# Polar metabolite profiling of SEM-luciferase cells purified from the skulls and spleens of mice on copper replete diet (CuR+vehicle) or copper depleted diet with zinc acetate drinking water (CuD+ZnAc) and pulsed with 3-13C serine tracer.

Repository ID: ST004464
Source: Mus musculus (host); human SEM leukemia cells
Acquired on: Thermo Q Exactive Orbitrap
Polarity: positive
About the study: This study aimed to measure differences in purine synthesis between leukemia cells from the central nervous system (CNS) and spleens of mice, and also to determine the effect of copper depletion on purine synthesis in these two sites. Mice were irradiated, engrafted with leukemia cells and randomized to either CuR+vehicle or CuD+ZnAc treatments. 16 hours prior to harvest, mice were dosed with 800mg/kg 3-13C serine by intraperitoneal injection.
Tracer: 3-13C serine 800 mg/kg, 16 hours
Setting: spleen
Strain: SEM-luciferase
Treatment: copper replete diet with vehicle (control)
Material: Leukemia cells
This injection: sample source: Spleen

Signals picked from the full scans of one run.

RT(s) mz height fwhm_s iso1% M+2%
597 105.110 5.2e6 32 3 -
597 335.060 9.3e5 13 - -
601 102.127 5.9e6 171 - -
601 338.062 1.3e6 13 8 -
601 263.080 1.0e6 40 10 -
606 223.072 1.6e6 15 - -
609 342.087 1.1e6 32 - -
610 447.042 8.1e6 12 13 3
610 324.045 4.0e6 13 10 -
616 104.107 3.7e7 17 - -
620 74.096 5.8e6 9 - -
626 74.096 5.6e6 6 - -
629 584.055 5.5e6 14 19 6
629 589.010 1.0e6 13 21 -
631 404.987 9.0e6 18 11 3
631 74.096 5.8e6 7 - -
633 737.961 2.0e6 15 38 24
636 588.975 5.9e6 15 29 18
636 422.013 3.7e6 20 12 -
636 546.965 1.1e6 16 27 15
638 529.938 2.6e7 16 28 16
638 507.970 2.5e7 13 16 5
638 570.965 1.8e7 16 30 17
638 551.920 2.5e6 16 28 16
638 364.048 2.4e6 15 - -
638 627.915 2.1e6 17 34 21
638 391.024 9.9e5 16 - -
640 428.011 4.5e6 14 16 4
640 348.054 4.4e6 25 15 4
641 136.061 3.2e6 96 11 -
642 104.107 5.0e7 39 0 -
642 74.096 6.4e6 9 - -
643 88.112 3.2e6 133 - -
643 177.050 1.2e6 12 - -
643 134.044 9.2e5 13 - -
649 74.096 6.4e6 12 - -
656 277.093 1.2e6 13 14 -
660 74.096 6.6e6 8 - -
665 74.096 6.8e6 10 - -
667 404.003 1.6e6 17 13 -
678 104.107 1.8e7 12 - -
682 164.066 5.1e6 21 4 13
682 123.040 4.4e6 19 13 13
682 195.024 2.6e6 13 11 15
686 203.148 3.8e6 21 9 -
690 613.125 1.3e6 14 29 9
690 410.051 9.8e5 17 14 -
692 428.059 2.0e6 17 16 -
704 74.096 6.8e6 13 - -
704 709.902 1.1e6 47 - -
705 297.045 2.5e6 14 18 14
705 444.006 2.5e6 15 17 5
706 256.024 1.3e6 14 14 12
708 547.937 5.9e6 14 25 15
708 506.911 4.8e6 14 22 15
708 484.946 3.5e6 13 12 4
708 501.972 2.7e6 13 11 3
708 523.938 1.8e6 14 22 11
710 74.096 6.3e6 22 - -
710 710.045 9.5e5 47 - -
714 361.023 1.5e6 19 - -
718 383.003 9.1e5 17 16 -
728 505.928 3.1e6 14 23 14
728 483.962 1.8e6 13 11 -
734 306.081 1.3e6 12 13 -
734 464.052 1.2e6 12 23 6
735 402.066 1.0e6 15 13 -
740 74.096 6.2e6 14 - -
740 189.159 1.7e6 22 11 -
752 74.096 6.5e6 11 - -
755 367.075 9.6e5 276 - -
760 116.070 1.7e6 22 6 -
761 133.097 1.2e6 20 5 -
770 523.964 1.7e6 15 16 5
770 545.932 1.6e6 15 31 19
770 563.944 1.5e6 15 25 17
770 586.960 1.0e6 16 30 15
775 366.048 1.1e6 18 15 -
808 74.096 5.8e6 16 - -
816 322.063 1.9e7 13 14 3
816 367.116 2.6e6 11 16 -
816 304.055 1.8e6 13 15 -
816 360.016 1.5e6 11 16 8
816 665.094 1.1e6 8 28 7
817 344.042 1.1e7 12 13 3
817 74.096 5.9e6 13 - -
826 155.126 2.7e6 8 - -
827 130.086 2.5e6 22 6 -
827 188.175 2.0e6 189 - -
828 147.112 8.5e6 21 7 -
829 137.103 1.6e6 20 - -
831 74.096 5.8e6 8 - -
831 155.126 3.1e6 13 - -
855 74.096 5.9e6 23 - -
862 175.118 2.8e7 26 7 -
863 185.126 1.9e7 25 - -
871 74.096 5.9e6 25 - -
890 74.096 5.4e6 7 - -
895 74.096 5.4e6 4 - -
897 74.096 5.6e6 8 - -
900 74.096 5.8e6 8 - -
907 74.096 6.5e6 13 - -
918 74.096 6.0e6 12 - -
950 74.096 6.4e6 28 - -
977 74.096 6.0e6 21 - -
1001 74.096 5.9e6 13 - -
1013 74.096 5.3e6 8 - -
1021 74.096 5.4e6 8 - -
1033 74.096 4.9e6 17 - -
